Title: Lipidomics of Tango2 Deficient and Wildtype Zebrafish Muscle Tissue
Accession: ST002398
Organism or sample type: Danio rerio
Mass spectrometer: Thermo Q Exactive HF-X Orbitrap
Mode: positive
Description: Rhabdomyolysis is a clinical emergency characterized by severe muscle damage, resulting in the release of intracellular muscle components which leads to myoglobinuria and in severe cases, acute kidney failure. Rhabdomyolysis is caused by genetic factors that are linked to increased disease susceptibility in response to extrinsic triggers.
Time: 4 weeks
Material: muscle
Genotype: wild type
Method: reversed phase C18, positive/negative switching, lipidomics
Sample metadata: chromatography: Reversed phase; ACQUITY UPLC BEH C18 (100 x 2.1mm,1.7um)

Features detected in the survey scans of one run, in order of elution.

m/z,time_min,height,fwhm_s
676.661,12.96,3.6e6,14
645.583,12.96,2.4e6,5
795.651,12.96,2.3e6,12
699.670,12.96,2.3e6,9
883.740,12.96,1.9e6,18
783.797,12.96,1.5e6,5
801.806,12.96,1.4e6,11
924.777,12.98,5.1e6,12
517.426,12.98,4.4e6,10
829.634,12.98,1.9e6,16
832.724,13.00,1.7e6,11
619.473,13.03,2.9e7,7
935.654,13.03,2.4e7,7
970.751,13.03,9.4e6,8
903.703,13.03,8.6e6,8
824.675,13.03,8.4e6,12
949.788,13.03,7.7e6,15
956.770,13.03,4.0e6,7
642.638,13.05,2.2e7,5
850.693,13.05,1.7e7,14
812.677,13.05,1.6e7,22
264.269,13.05,1.4e7,7
658.612,13.05,1.3e7,5
636.629,13.05,1.1e7,7
969.696,13.05,9.5e6,8
600.609,13.05,9.2e6,5
923.772,13.05,8.5e6,15
985.669,13.05,4.0e6,8
855.648,13.05,3.3e6,9
985.812,13.05,2.1e6,11
588.608,13.05,2.0e6,5
969.813,13.05,1.7e6,8
835.606,13.05,1.6e6,39
833.667,13.05,1.6e6,8
894.722,13.05,1.5e6,7
669.488,13.07,6.9e6,7
1035.685,13.07,4.5e6,5
886.753,13.07,4.4e6,31
708.686,13.07,4.2e6,11
395.352,13.07,3.7e6,7
1076.805,13.07,2.8e6,8
862.746,13.07,2.4e6,42
607.566,13.10,9.2e6,8
1019.711,13.10,8.6e6,7
633.582,13.10,7.6e6,8
731.764,13.10,5.1e6,5
673.575,13.10,3.9e6,7
808.703,13.10,3.4e6,11
341.305,13.10,3.4e6,9
647.559,13.10,3.0e6,7
853.691,13.10,2.7e6,5
860.626,13.10,2.6e6,23
841.704,13.10,2.5e6,9
997.722,13.10,2.4e6,15
717.618,13.10,1.7e6,5
924.740,13.12,1.2e7,7
1102.822,13.12,7.7e6,7
688.679,13.12,5.3e6,7
467.410,13.12,4.4e6,9
369.336,13.12,3.1e6,5
439.378,13.12,2.9e6,11
642.604,13.12,2.1e6,5
751.624,13.12,2.1e6,5
943.801,13.12,1.9e6,9
999.790,13.12,1.9e6,11
576.507,13.12,1.7e6,46
664.661,13.14,1.4e7,7
914.781,13.14,8.4e6,26
684.614,13.14,7.8e6,19
726.696,13.14,3.8e6,5
791.617,13.14,2.9e6,9
1800.486,13.14,1.7e6,79
616.502,13.14,1.6e6,31
879.705,13.16,3.0e7,8
920.311,13.16,2.4e7,5
869.749,13.16,1.8e7,7
932.770,13.16,1.7e7,7
848.687,13.16,9.9e6,12
888.763,13.16,9.3e6,9
855.687,13.16,9.3e6,5
931.750,13.16,9.1e6,8
974.815,13.16,6.0e6,7
938.784,13.16,5.2e6,15
972.802,13.16,4.9e6,7
613.483,13.16,4.7e6,9
261.221,13.16,4.3e6,5
950.750,13.16,3.6e6,7
960.805,13.16,3.4e6,15
786.664,13.16,2.5e6,23
355.070,13.16,2.3e6,172
876.763,13.16,1.8e6,19
617.457,13.16,1.7e6,11
790.563,13.16,1.6e6,74
821.666,13.19,6.8e6,18
905.734,13.19,3.9e6,7
218.861,13.19,3.8e6,12
906.755,13.19,1.9e6,5
281.051,13.19,1.8e6,7
805.630,13.19,1.6e6,7
945.696,13.21,2.0e7,12
645.488,13.21,1.9e7,10
961.670,13.21,9.1e6,12
937.780,13.21,3.8e6,34
997.768,13.21,3.0e6,10
881.759,13.21,2.4e6,28
964.911,13.21,2.2e6,124
810.669,13.21,2.1e6,8
841.837,13.21,1.9e6,23
1046.783,13.21,1.8e6,7
659.599,13.21,1.7e6,9
593.457,13.23,3.1e7,11
826.692,13.23,2.0e7,20
676.661,13.23,1.0e7,5
995.710,13.23,8.0e6,10
638.646,13.23,7.8e6,7
878.713,13.23,7.7e6,12
698.641,13.23,6.3e6,7
911.768,13.23,6.3e6,12
906.846,13.23,5.8e6,5
800.677,13.23,5.4e6,26
1011.684,13.23,4.6e6,10
973.723,13.23,4.5e6,8
620.634,13.23,4.2e6,8
831.647,13.23,3.6e6,19
531.441,13.23,3.5e6,14
383.331,13.23,3.2e6,15
809.667,13.23,2.5e6,12
863.749,13.23,2.0e6,16
690.678,13.23,2.0e6,14
825.842,13.23,1.8e6,7
537.488,13.23,1.7e6,59
1556.362,13.23,1.4e6,7
695.503,13.25,1.0e7,8
699.596,13.25,9.5e6,10
1045.727,13.25,5.8e6,5
848.735,13.25,4.4e6,5
1061.701,13.25,3.5e6,5
885.753,13.25,2.9e6,15
982.781,13.25,2.4e6,18
1023.741,13.25,2.3e6,5
646.631,13.25,2.2e6,13
411.347,13.25,1.7e6,14
1652.447,13.25,1.5e6,73
813.842,13.25,1.5e6,7
795.628,13.28,6.4e6,5
996.768,13.28,4.1e6,11
643.472,13.28,3.4e6,8
774.662,13.28,2.0e6,19
689.645,13.28,1.9e6,8
656.653,13.30,2.4e7,7
264.269,13.30,1.5e7,9
650.645,13.30,1.5e7,7
672.627,13.30,1.3e7,7
614.624,13.30,1.1e7,7
1002.789,13.30,4.6e6,7
926.727,13.30,4.2e6,15
762.660,13.30,3.6e6,13
581.457,13.30,2.6e6,12
964.797,13.30,2.0e6,20
283.283,13.30,1.5e6,15
857.663,13.32,1.9e7,8
788.677,13.32,8.6e6,19
873.638,13.32,7.3e6,8
908.734,13.32,3.9e6,9
912.738,13.32,3.3e6,12
1028.809,13.32,2.6e6,5
493.425,13.32,1.9e6,7
883.770,13.32,1.6e6,9
557.457,13.34,1.4e7,12
835.682,13.34,1.2e7,8
822.719,13.34,6.9e6,7
517.425,13.34,4.3e6,11
712.682,13.34,3.6e6,7
846.739,13.34,2.0e6,9
907.680,13.34,1.9e6,26
895.731,13.34,1.8e6,8
869.664,13.36,3.2e7,8
886.726,13.36,2.8e7,11
565.426,13.36,1.5e7,7
925.787,13.36,1.4e7,13
885.638,13.36,1.4e7,8
843.649,13.36,1.3e7,8
951.803,13.36,1.3e7,12
920.739,13.36,7.8e6,16
899.770,13.36,7.5e6,12
860.711,13.36,7.4e6,7
819.648,13.36,5.3e6,17
621.582,13.36,4.7e6,7
859.622,13.36,4.4e6,8
797.665,13.36,3.6e6,23
647.598,13.36,3.1e6,8
835.619,13.36,2.2e6,9
900.717,13.39,2.0e7,7
937.669,13.39,2.0e7,8
619.473,13.39,1.5e7,9
972.767,13.39,8.9e6,11
905.724,13.39,7.6e6,12
519.441,13.39,7.4e6,9
591.441,13.39,5.5e6,7
678.676,13.39,5.0e6,11
